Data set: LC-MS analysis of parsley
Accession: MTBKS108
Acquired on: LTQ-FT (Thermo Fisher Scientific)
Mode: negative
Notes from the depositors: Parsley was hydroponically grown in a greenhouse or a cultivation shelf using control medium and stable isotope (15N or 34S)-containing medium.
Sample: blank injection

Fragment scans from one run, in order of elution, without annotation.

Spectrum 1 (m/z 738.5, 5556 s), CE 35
Ion m/z:
738.8, 735.3, 729.4, 720.9, 720.1, 718.5, 702.2, 700.9, 692.7, 564.4, 540.4, 510.2, 509.2, 489.0, 487.3, 476.5, 458.4, 279.2
RA:
11, 11, 7, 17, 27, 7, 5, 6, 9, 9, 8, 4, 15, 12, 6, 21, 14, 100

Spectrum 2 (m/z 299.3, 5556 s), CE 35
Ion m/z:
283.0, 281.3, 272.1, 271.1, 269.2, 267.0, 264.0, 263.2, 261.9, 257.1, 255.4, 253.3, 245.3, 237.3, 225.3, 213.2, 199.4, 185.2
RA:
34, 100, 5, 3, 7, 3, 38, 29, 43, 12, 40, 44, 3, 15, 8, 7, 5, 3

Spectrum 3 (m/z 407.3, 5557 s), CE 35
Ion m/z:
389.4, 343.3
RA:
100, 10

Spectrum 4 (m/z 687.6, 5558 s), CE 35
Ion m/z:
687.5, 678.2, 670.2, 669.1, 643.1, 641.6
RA:
3, 6, 6, 7, 3, 100

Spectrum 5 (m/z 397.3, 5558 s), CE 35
Ion m/z:
379.8, 379.1, 369.3, 361.2, 359.4, 353.4, 343.3, 339.1, 337.4, 335.1, 325.3, 254.0, 251.1, 249.5, 241.1, 196.9, 184.8, 139.0
RA:
51, 100, 21, 16, 9, 27, 70, 7, 8, 19, 36, 8, 7, 5, 10, 7, 8, 7

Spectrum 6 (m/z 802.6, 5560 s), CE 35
Ion m/z:
802.5, 784.9, 742.5
RA:
3, 5, 100

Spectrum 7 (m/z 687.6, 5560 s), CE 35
Ion m/z:
672.0, 670.7, 669.6, 667.7, 641.8
RA:
4, 4, 6, 5, 100

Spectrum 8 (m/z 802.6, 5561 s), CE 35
Ion m/z:
794.5, 786.5, 785.8, 765.6, 760.2, 759.6, 757.6, 752.9, 749.8, 743.8, 743.1, 718.0, 652.0, 616.7, 537.9, 534.4, 521.0, 279.9
RA:
12, 17, 6, 5, 10, 7, 20, 20, 4, 89, 100, 5, 6, 7, 10, 9, 9, 8

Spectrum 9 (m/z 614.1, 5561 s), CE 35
Ion m/z:
613.8, 596.1, 591.9, 578.4, 568.0, 560.7, 542.0, 533.7, 530.2, 467.9, 459.1, 418.3, 406.2, 351.1, 329.1, 311.4, 305.1, 268.2
RA:
24, 85, 17, 100, 37, 14, 10, 17, 12, 20, 8, 16, 8, 15, 13, 13, 14, 8

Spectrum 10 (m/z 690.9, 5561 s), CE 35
Ion m/z:
690.9, 674.8, 672.6, 668.8, 653.9, 647.0, 644.9, 644.2, 629.7, 627.3, 622.7, 601.3, 582.2, 552.0, 486.1, 462.2, 243.2, 201.0
RA:
100, 24, 56, 12, 9, 25, 62, 40, 11, 11, 58, 26, 17, 23, 10, 20, 11, 27

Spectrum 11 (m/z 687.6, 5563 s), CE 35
Ion m/z:
672.7, 671.5, 670.5, 669.3, 643.5, 641.7, 603.8
RA:
4, 4, 5, 10, 4, 100, 4

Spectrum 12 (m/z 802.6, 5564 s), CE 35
Ion m/z:
794.2, 785.3, 767.6, 763.5, 759.4, 757.3, 744.4, 743.6, 742.5, 697.2
RA:
4, 6, 4, 3, 15, 11, 7, 100, 36, 8

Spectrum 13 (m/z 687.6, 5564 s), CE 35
Ion m/z:
681.5, 672.1, 670.9, 670.3, 652.5, 644.5, 643.4, 642.6, 641.7, 631.5, 624.4, 620.0, 581.2, 570.5, 485.5, 339.2, 331.0, 299.2
RA:
5, 7, 13, 12, 5, 5, 4, 100, 5, 8, 12, 12, 22, 5, 5, 4, 6, 4

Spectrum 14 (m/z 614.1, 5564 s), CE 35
Ion m/z:
614.1, 596.5, 595.7, 579.4, 574.1, 570.0, 568.1, 567.2, 557.0, 552.3, 546.7, 539.4, 508.9, 476.0, 364.0, 352.6, 327.1, 283.3
RA:
18, 31, 100, 21, 28, 54, 33, 13, 29, 14, 12, 12, 12, 10, 10, 34, 12, 18

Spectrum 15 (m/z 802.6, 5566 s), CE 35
Ion m/z:
794.0, 785.1, 759.9, 757.4, 743.6, 742.6, 733.1, 680.0, 427.0, 279.9
RA:
4, 14, 7, 13, 100, 44, 3, 5, 4, 6

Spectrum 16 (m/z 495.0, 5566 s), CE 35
Ion m/z:
477.1, 458.4, 431.0
RA:
9, 5, 100

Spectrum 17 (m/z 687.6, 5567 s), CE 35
Ion m/z:
671.8, 670.8, 670.2, 642.8, 642.2, 581.3, 578.0, 436.5, 416.7, 325.9, 269.1
RA:
20, 10, 15, 100, 25, 21, 5, 4, 5, 5, 3

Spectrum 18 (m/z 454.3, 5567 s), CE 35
Ion m/z:
436.2, 435.6, 408.3, 407.4
RA:
9, 4, 100, 17

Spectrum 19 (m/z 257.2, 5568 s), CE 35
Ion m/z:
247.7, 242.2, 241.0, 240.2, 239.2, 220.2, 218.9, 215.2, 213.1, 211.2, 203.2, 199.0, 197.4, 195.3, 189.1, 173.0, 132.0, 75.0
RA:
26, 12, 17, 18, 100, 5, 6, 13, 57, 26, 4, 4, 10, 8, 13, 7, 8, 4

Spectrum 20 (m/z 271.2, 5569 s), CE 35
Ion m/z:
258.0, 255.3, 254.3, 253.4, 252.7, 251.2, 243.0, 241.2, 235.3, 227.2, 225.1, 211.2
RA:
12, 7, 3, 100, 16, 5, 5, 5, 7, 20, 89, 11

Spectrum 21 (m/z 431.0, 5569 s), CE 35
Ion m/z:
415.5, 412.8, 407.5, 402.6, 395.4, 387.1, 386.4, 384.9, 377.8, 342.5, 341.4, 340.5, 339.4, 328.2, 281.1, 257.1, 219.2, 169.0
RA:
14, 100, 9, 10, 14, 7, 12, 15, 9, 6, 8, 13, 13, 8, 21, 15, 7, 33

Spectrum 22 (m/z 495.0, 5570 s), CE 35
Ion m/z:
477.2, 476.4, 458.4, 457.4, 456.3, 431.1
RA:
5, 5, 3, 3, 4, 100

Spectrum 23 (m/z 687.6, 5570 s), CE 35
Ion m/z:
687.9, 670.5, 653.6, 652.4, 642.7, 641.8, 631.1, 619.9, 614.4, 581.2, 536.9, 433.9, 326.3, 312.2
RA:
11, 14, 3, 4, 100, 24, 6, 3, 4, 54, 4, 4, 6, 5

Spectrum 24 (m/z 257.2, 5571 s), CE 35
Ion m/z:
241.1, 240.1, 239.2, 227.4, 213.3, 211.3, 202.9, 198.8, 197.3, 195.3, 193.5, 185.2, 183.3, 179.1, 173.3, 168.8, 130.0, 75.1
RA:
8, 26, 100, 4, 35, 79, 15, 4, 14, 18, 4, 11, 9, 5, 7, 6, 6, 9

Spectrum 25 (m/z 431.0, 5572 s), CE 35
Ion m/z:
415.2, 413.9, 412.8, 387.4, 386.4, 385.2, 355.9, 343.4, 342.6, 341.5, 340.2, 339.3, 335.4, 331.1, 281.1, 257.3, 169.0, 143.0
RA:
27, 15, 100, 17, 24, 14, 10, 14, 8, 23, 22, 21, 12, 10, 66, 34, 47, 7

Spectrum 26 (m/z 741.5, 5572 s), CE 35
Ion m/z:
723.7, 723.1, 697.5, 505.4, 483.4, 277.4
RA:
6, 9, 3, 100, 17, 6

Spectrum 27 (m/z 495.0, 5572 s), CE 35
Ion m/z:
477.4, 476.4, 456.2, 448.5, 432.5, 431.1
RA:
10, 6, 4, 3, 4, 100

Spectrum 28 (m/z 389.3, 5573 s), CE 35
Ion m/z:
373.3, 372.3, 371.3, 343.4
RA:
14, 16, 100, 3

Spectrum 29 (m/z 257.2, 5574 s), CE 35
Ion m/z:
241.8, 241.0, 240.0, 239.0, 221.9, 221.1, 219.9, 213.1, 212.2, 211.2, 198.8, 195.4, 183.1, 154.6, 151.1
RA:
8, 13, 8, 100, 3, 18, 7, 25, 7, 72, 6, 13, 4, 8, 5

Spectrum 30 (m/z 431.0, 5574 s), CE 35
Ion m/z:
416.5, 413.0, 412.3, 399.4, 394.6, 387.2, 385.3, 357.4, 354.2, 341.4, 340.5, 339.4, 335.0, 297.3, 280.9, 257.2, 243.1, 169.1
RA:
8, 100, 31, 11, 8, 42, 29, 10, 8, 16, 34, 13, 8, 8, 57, 42, 9, 43

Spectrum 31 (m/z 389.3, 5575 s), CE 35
Ion m/z:
373.5, 372.3, 371.3, 345.1
RA:
13, 15, 100, 3

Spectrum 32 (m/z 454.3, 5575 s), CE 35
Ion m/z:
435.9, 408.4, 407.5
RA:
7, 100, 14

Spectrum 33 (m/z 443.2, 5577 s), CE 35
Ion m/z:
425.1, 415.5, 407.3, 397.6, 396.9, 389.4, 388.4, 387.4, 380.4, 370.8, 368.7, 355.4, 353.3, 335.4, 294.0, 293.1, 277.3, 251.3
RA:
44, 19, 27, 16, 12, 21, 15, 100, 10, 17, 15, 11, 17, 15, 9, 44, 12, 9

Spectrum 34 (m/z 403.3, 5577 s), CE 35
Ion m/z:
403.1, 387.2, 385.5, 367.2, 359.1, 357.2, 347.3, 341.0, 339.9, 339.3, 327.1, 311.6, 255.4, 241.1, 234.4, 155.1, 149.0, 145.2
RA:
5, 100, 89, 19, 14, 13, 4, 7, 5, 42, 6, 5, 5, 13, 8, 8, 15, 7

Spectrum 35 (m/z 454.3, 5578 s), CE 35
Ion m/z:
436.0, 408.3
RA:
9, 100

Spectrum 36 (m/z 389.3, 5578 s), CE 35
Ion m/z:
373.4, 372.4, 371.3
RA:
16, 12, 100

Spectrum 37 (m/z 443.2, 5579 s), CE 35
Ion m/z:
425.6, 424.8, 415.5, 407.4, 398.6, 397.3, 389.4, 387.4, 381.5, 371.1, 353.3, 339.4, 337.5, 335.4, 327.4, 293.1, 259.4, 243.1
RA:
22, 27, 10, 14, 17, 26, 24, 100, 31, 11, 37, 11, 8, 9, 16, 12, 9, 11

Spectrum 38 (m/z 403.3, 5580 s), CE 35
Ion m/z:
397.2, 387.4, 385.3, 375.0, 371.3, 369.6, 360.0, 359.2, 357.2, 341.9, 339.3, 277.2, 247.3, 241.3, 229.3, 195.1, 150.9, 130.9
RA:
5, 92, 100, 7, 10, 16, 6, 11, 19, 12, 57, 6, 7, 20, 5, 7, 6, 7

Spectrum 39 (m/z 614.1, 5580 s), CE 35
Ion m/z:
610.0, 598.6, 596.3, 595.3, 575.8, 569.9, 568.5, 553.5, 550.7, 549.5, 546.3, 545.1, 535.5, 530.7, 519.9, 360.0, 339.4, 283.2
RA:
16, 20, 100, 46, 14, 17, 30, 79, 61, 10, 15, 17, 12, 9, 15, 21, 10, 19

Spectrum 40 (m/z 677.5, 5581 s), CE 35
Ion m/z:
660.3, 659.6, 658.7, 641.4, 634.6, 633.9, 631.1, 617.1, 613.0, 605.6, 593.2, 572.7, 570.4, 497.6, 428.2, 346.9, 225.1, 211.1
RA:
47, 100, 60, 21, 43, 100, 39, 33, 52, 22, 41, 18, 15, 20, 24, 22, 15, 23

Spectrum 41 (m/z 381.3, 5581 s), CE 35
Ion m/z:
364.0, 363.2, 345.1, 337.3, 336.3, 335.2, 322.1, 319.4, 302.2, 301.2, 297.3, 267.2, 255.1, 253.3, 243.4, 231.1, 169.0, 118.9
RA:
14, 100, 4, 43, 5, 6, 7, 17, 3, 6, 5, 3, 7, 9, 4, 4, 4, 8

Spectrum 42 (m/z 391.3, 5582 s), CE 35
Ion m/z:
375.2, 374.3, 373.2, 346.9, 345.2, 337.3, 327.4
RA:
5, 5, 49, 6, 100, 10, 17

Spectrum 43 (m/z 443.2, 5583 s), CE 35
Ion m/z:
425.9, 425.2, 424.3, 407.5, 405.3, 399.4, 396.8, 393.2, 389.3, 388.3, 387.4, 371.1, 353.3, 337.3, 335.0, 297.3, 293.2, 259.4
RA:
8, 57, 12, 26, 10, 16, 9, 8, 12, 9, 100, 31, 17, 6, 8, 9, 58, 13

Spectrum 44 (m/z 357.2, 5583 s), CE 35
Ion m/z:
341.2, 339.3, 323.2, 315.3, 299.3, 297.3, 295.2, 285.3, 271.3, 257.3, 243.2, 241.3, 229.2, 215.2
RA:
25, 100, 8, 3, 7, 5, 3, 7, 6, 6, 6, 4, 7, 3

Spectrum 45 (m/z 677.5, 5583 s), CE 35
Ion m/z:
677.7, 669.1, 659.9, 659.1, 649.9, 641.6, 635.3, 632.4, 631.2, 617.2, 615.7, 613.0, 609.2, 591.3, 574.9, 467.3, 412.2, 392.9
RA:
19, 19, 100, 81, 20, 26, 27, 16, 38, 47, 24, 78, 39, 21, 17, 16, 25, 17

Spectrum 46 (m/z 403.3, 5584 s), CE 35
Ion m/z:
387.4, 386.1, 385.2, 367.6, 359.9, 359.0, 357.2, 345.3, 343.3, 341.2, 339.3, 313.4, 293.3, 287.4, 286.7, 185.1, 180.8, 149.1
RA:
59, 15, 100, 10, 8, 16, 21, 12, 5, 12, 33, 14, 7, 5, 5, 7, 13, 8

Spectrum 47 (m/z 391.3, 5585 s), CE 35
Ion m/z:
375.3, 374.3, 373.3, 371.4, 346.8, 345.4, 344.7, 337.3, 333.1, 327.4, 207.4
RA:
9, 5, 89, 6, 6, 100, 19, 12, 4, 42, 3

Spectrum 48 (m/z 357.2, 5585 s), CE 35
Ion m/z:
341.3, 339.2, 323.3, 299.1, 297.2, 271.3, 257.3, 255.3, 243.2, 229.1, 215.2
RA:
14, 100, 7, 5, 3, 5, 5, 3, 4, 3, 3

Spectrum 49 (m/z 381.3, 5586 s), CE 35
Ion m/z:
380.9, 364.0, 363.3, 361.0, 353.3, 341.3, 339.3, 337.2, 336.0, 335.1, 318.9, 313.2, 312.1, 287.2, 243.0, 231.0, 169.0, 119.0
RA:
18, 24, 100, 19, 28, 16, 17, 69, 18, 48, 43, 48, 14, 21, 15, 14, 17, 15

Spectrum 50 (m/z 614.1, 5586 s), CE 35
Ion m/z:
614.0, 604.7, 597.2, 595.7, 594.2, 593.4, 590.8, 581.5, 579.0, 569.9, 567.6, 550.5, 537.3, 517.6, 465.1, 442.0, 358.9, 331.2
RA:
22, 16, 11, 100, 22, 26, 13, 11, 12, 25, 33, 10, 13, 16, 10, 12, 11, 10

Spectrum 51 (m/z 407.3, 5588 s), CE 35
Ion m/z:
389.4, 343.3
RA:
100, 10

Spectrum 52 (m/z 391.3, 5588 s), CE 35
Ion m/z:
375.5, 374.6, 373.5, 372.9, 347.5, 346.6, 345.3, 337.3, 333.2, 327.3, 316.9
RA:
9, 8, 34, 9, 5, 4, 100, 10, 4, 14, 4

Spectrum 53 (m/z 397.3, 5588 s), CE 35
Ion m/z:
397.1, 391.4, 380.1, 379.1, 377.2, 369.4, 367.1, 361.5, 353.2, 351.5, 343.4, 331.1, 327.2, 325.3, 311.3, 308.8, 249.5, 239.3
RA:
6, 5, 37, 100, 8, 4, 10, 8, 34, 23, 56, 5, 4, 28, 8, 11, 16, 9

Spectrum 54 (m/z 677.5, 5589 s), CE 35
Ion m/z:
677.9, 669.0, 660.4, 659.6, 658.9, 657.2, 655.4, 623.6, 613.0, 609.3, 608.3, 605.1, 601.6, 547.5, 493.3, 413.2, 338.3, 331.3
RA:
17, 21, 16, 59, 58, 16, 19, 21, 100, 18, 52, 52, 30, 23, 16, 13, 26, 25

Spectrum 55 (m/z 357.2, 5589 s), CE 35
Ion m/z:
341.4, 339.3, 323.3, 311.0, 299.3, 297.4, 285.3, 271.3, 269.3, 257.2, 255.2, 243.3, 229.0, 215.2, 171.1
RA:
17, 100, 5, 4, 4, 4, 5, 8, 4, 3, 7, 3, 4, 3, 3

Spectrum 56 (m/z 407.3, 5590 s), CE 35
Ion m/z:
389.4, 343.3, 329.4
RA:
100, 11, 4

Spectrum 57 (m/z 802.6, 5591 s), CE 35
Ion m/z:
787.5, 784.8, 756.5, 742.6
RA:
3, 9, 3, 100

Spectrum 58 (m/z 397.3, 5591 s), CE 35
Ion m/z:
380.1, 379.0, 361.1, 359.0, 353.8, 353.0, 343.4, 329.3, 325.3, 311.4, 257.4, 251.2, 142.9
RA:
33, 100, 12, 6, 4, 25, 44, 3, 15, 8, 4, 3, 3

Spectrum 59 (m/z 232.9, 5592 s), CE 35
Ion m/z:
233.1, 214.9
RA:
5, 100

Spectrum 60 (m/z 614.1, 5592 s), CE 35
Ion m/z:
613.9, 599.4, 596.4, 595.7, 591.4, 586.7, 582.6, 569.7, 558.7, 531.1, 528.1, 525.7, 515.5, 489.6, 472.8, 440.6, 395.4, 300.2
RA:
91, 24, 85, 100, 57, 64, 25, 56, 68, 53, 31, 33, 37, 20, 23, 36, 26, 29

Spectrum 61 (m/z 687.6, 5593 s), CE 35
Ion m/z:
687.4, 671.1, 670.0, 668.9, 657.6, 641.7
RA:
3, 5, 7, 4, 3, 100

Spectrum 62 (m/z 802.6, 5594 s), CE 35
Ion m/z:
784.2, 764.1, 756.2, 742.6
RA:
8, 4, 6, 100

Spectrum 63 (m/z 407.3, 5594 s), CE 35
Ion m/z:
389.4, 343.3
RA:
100, 11

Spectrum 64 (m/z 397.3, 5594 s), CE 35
Ion m/z:
380.0, 379.1, 361.5, 353.3, 349.4, 343.4, 339.3, 337.4, 325.5, 323.0, 312.1, 296.1, 251.0, 249.3, 239.2, 177.1, 147.0, 131.2
RA:
50, 100, 8, 22, 4, 84, 9, 8, 35, 4, 5, 5, 4, 4, 7, 7, 4, 4

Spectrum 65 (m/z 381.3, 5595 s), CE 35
Ion m/z:
365.7, 364.2, 363.2, 361.2, 360.0, 345.2, 341.1, 338.2, 337.5, 336.9, 335.3, 321.2, 319.9, 313.3, 295.1, 209.4, 169.2, 137.0
RA:
8, 5, 100, 19, 12, 15, 9, 10, 5, 19, 16, 6, 5, 7, 6, 6, 6, 9

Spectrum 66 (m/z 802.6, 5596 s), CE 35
Ion m/z:
802.4, 784.5, 783.6, 779.7, 756.4, 742.6
RA:
3, 8, 6, 4, 4, 100

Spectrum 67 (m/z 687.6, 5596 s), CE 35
Ion m/z:
670.9, 669.9, 669.1, 641.8, 641.0, 627.5
RA:
9, 5, 3, 100, 5, 5

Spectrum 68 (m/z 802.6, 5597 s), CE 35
Ion m/z:
786.5, 757.6, 743.5, 742.5
RA:
6, 8, 100, 28

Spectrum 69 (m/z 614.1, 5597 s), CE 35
Ion m/z:
613.7, 609.1, 604.7, 596.0, 595.2, 578.0, 569.7, 568.5, 567.7, 559.6, 552.4, 549.3, 547.5, 541.0, 466.3, 355.1, 341.3, 297.1
RA:
98, 36, 72, 41, 44, 33, 96, 60, 100, 44, 23, 34, 36, 39, 32, 27, 31, 27

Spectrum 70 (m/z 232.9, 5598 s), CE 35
Ion m/z:
214.9
RA:
100

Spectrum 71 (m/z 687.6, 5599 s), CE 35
Ion m/z:
671.1, 669.8, 641.6
RA:
3, 3, 100

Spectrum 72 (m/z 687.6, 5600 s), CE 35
Ion m/z:
670.3, 644.2, 642.8, 641.8, 636.5, 602.3, 581.0, 433.8
RA:
23, 6, 100, 5, 3, 3, 14, 4

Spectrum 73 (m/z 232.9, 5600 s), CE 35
Ion m/z:
214.9
RA:
100

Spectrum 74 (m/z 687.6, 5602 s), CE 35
Ion m/z:
671.8, 670.2, 642.8, 641.8, 627.0, 620.2, 605.0, 581.1, 564.8, 546.1, 228.7
RA:
6, 14, 100, 10, 4, 4, 4, 14, 3, 3, 3
